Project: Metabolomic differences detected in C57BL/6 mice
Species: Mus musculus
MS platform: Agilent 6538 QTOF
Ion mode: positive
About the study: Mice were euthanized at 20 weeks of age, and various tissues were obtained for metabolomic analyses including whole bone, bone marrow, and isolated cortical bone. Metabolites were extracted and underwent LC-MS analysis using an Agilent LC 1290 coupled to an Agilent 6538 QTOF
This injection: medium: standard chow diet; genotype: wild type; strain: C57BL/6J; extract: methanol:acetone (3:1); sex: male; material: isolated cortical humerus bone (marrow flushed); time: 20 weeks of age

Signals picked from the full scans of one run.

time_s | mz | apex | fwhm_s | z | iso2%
293 | 782.500 | 3.3e3 | 8 | 1 | -
293 | 171.182 | 3.0e3 | 8 | - | -
293 | 742.525 | 1.9e3 | 7 | - | -
293 | 620.749 | 1.8e3 | 5 | - | -
293 | 408.193 | 1.6e3 | 10 | - | -
294 | 736.387 | 5.0e3 | 11 | 2 | -
294 | 453.164 | 3.8e3 | 18 | - | -
294 | 478.830 | 3.5e3 | 10 | - | -
294 | 285.888 | 3.5e3 | 8 | - | -
294 | 353.877 | 2.8e3 | 10 | - | -
294 | 260.892 | 2.7e3 | 8 | - | -
294 | 403.206 | 2.6e3 | 7 | - | -
294 | 232.896 | 2.6e3 | 10 | - | -
294 | 716.515 | 2.0e3 | 10 | - | -
294 | 738.493 | 1.9e3 | 10 | - | -
294 | 462.855 | 1.8e3 | 26 | - | -
294 | 688.732 | 1.7e3 | 5 | - | -
294 | 630.780 | 1.5e3 | 7 | - | -
296 | 258.896 | 1.1e4 | 11 | - | -
296 | 264.839 | 9.9e3 | 8 | - | -
296 | 206.880 | 7.6e3 | 7 | - | -
296 | 124.920 | 7.2e3 | 8 | - | -
296 | 290.843 | 7.0e3 | 7 | - | -
296 | 190.908 | 6.7e3 | 10 | - | -
296 | 410.840 | 4.9e3 | 10 | - | -
296 | 248.866 | 4.8e3 | 11 | - | -
296 | 494.806 | 4.7e3 | 8 | - | -
296 | 276.869 | 4.5e3 | 8 | - | -
296 | 426.818 | 3.8e3 | 8 | - | -
296 | 144.133 | 3.4e3 | 11 | - | -
296 | 772.696 | 2.7e3 | 5 | - | -
296 | 562.789 | 2.6e3 | 8 | - | -
296 | 866.684 | 2.3e3 | 5 | - | -
296 | 484.777 | 2.3e3 | 8 | - | -
296 | 646.750 | 2.2e3 | 5 | - | -
296 | 394.869 | 2.2e3 | 14 | - | -
296 | 342.856 | 2.2e3 | 10 | - | -
296 | 468.800 | 2.1e3 | 10 | - | -
296 | 208.880 | 2.1e3 | 8 | - | -
296 | 882.661 | 2.1e3 | 8 | - | -
296 | 546.815 | 1.9e3 | 7 | - | -
296 | 400.814 | 1.9e3 | 7 | - | -
296 | 358.827 | 1.8e3 | 7 | - | -
296 | 714.738 | 1.7e3 | 7 | - | -
296 | 384.837 | 1.6e3 | 10 | - | -
296 | 614.802 | 1.6e3 | 8 | - | -
296 | 856.657 | 1.5e3 | 7 | - | -
297 | 118.120 | 8.9e3 | 10 | - | -
297 | 165.962 | 7.6e3 | 8 | - | -
297 | 737.388 | 2.7e3 | 11 | - | -
297 | 116.887 | 2.0e3 | 11 | - | -
297 | 411.721 | 1.7e3 | 7 | - | -
299 | 281.005 | 9.8e3 | 5 | - | -
300 | 209.983 | 1.1e4 | 5 | - | -
300 | 436.224 | 1.0e4 | 10 | 1 | -
300 | 218.170 | 8.3e3 | 5 | - | -
300 | 205.093 | 5.4e3 | 7 | - | -
300 | 238.223 | 3.9e3 | 8 | - | -
300 | 104.958 | 1.8e3 | 8 | - | -
301 | 144.079 | 1.0e4 | 5 | - | -
301 | 159.086 | 7.2e3 | 7 | - | -
301 | 248.142 | 6.5e3 | 7 | - | -
301 | 262.157 | 3.3e3 | 8 | - | -
301 | 403.017 | 3.0e3 | 7 | - | -
301 | 149.991 | 2.2e3 | 7 | - | -
303 | 152.016 | 1.1e4 | 11 | - | -
303 | 193.120 | 1.1e4 | 7 | - | -
303 | 476.132 | 1.0e4 | 5 | - | -
303 | 339.054 | 8.3e3 | 5 | - | -
303 | 337.142 | 5.9e3 | 5 | - | -
303 | 482.139 | 5.3e3 | 7 | - | -
303 | 885.310 | 5.2e3 | 8 | - | -
303 | 643.173 | 4.3e3 | 10 | - | -
303 | 317.023 | 4.1e3 | 8 | - | -
303 | 363.030 | 3.9e3 | 7 | - | -
303 | 770.223 | 3.7e3 | 10 | - | -
303 | 586.220 | 3.4e3 | 7 | - | -
303 | 863.326 | 3.4e3 | 7 | - | -
303 | 637.163 | 3.0e3 | 5 | - | -
303 | 790.214 | 2.9e3 | 7 | - | -
303 | 891.319 | 2.8e3 | 7 | - | -
303 | 812.206 | 2.8e3 | 7 | - | -
303 | 907.296 | 2.7e3 | 8 | - | -
303 | 325.080 | 2.6e3 | 7 | - | -
303 | 512.105 | 2.3e3 | 7 | - | -
304 | 752.260 | 1.2e4 | 8 | - | -
304 | 847.352 | 1.1e4 | 7 | 1 | -
304 | 460.158 | 9.4e3 | 10 | 1 | -
304 | 621.191 | 8.3e3 | 10 | - | -
304 | 841.294 | 6.3e3 | 10 | 1 | -
304 | 774.243 | 5.3e3 | 10 | - | -
304 | 722.289 | 5.2e3 | 7 | - | -
304 | 710.227 | 5.1e3 | 8 | - | -
304 | 448.092 | 5.0e3 | 11 | - | -
304 | 869.337 | 4.9e3 | 7 | - | -
304 | 591.224 | 4.5e3 | 7 | - | -
304 | 490.121 | 4.5e3 | 10 | - | -
304 | 434.163 | 3.8e3 | 7 | - | -
304 | 541.202 | 3.3e3 | 8 | - | -
304 | 905.311 | 2.7e3 | 8 | - | -
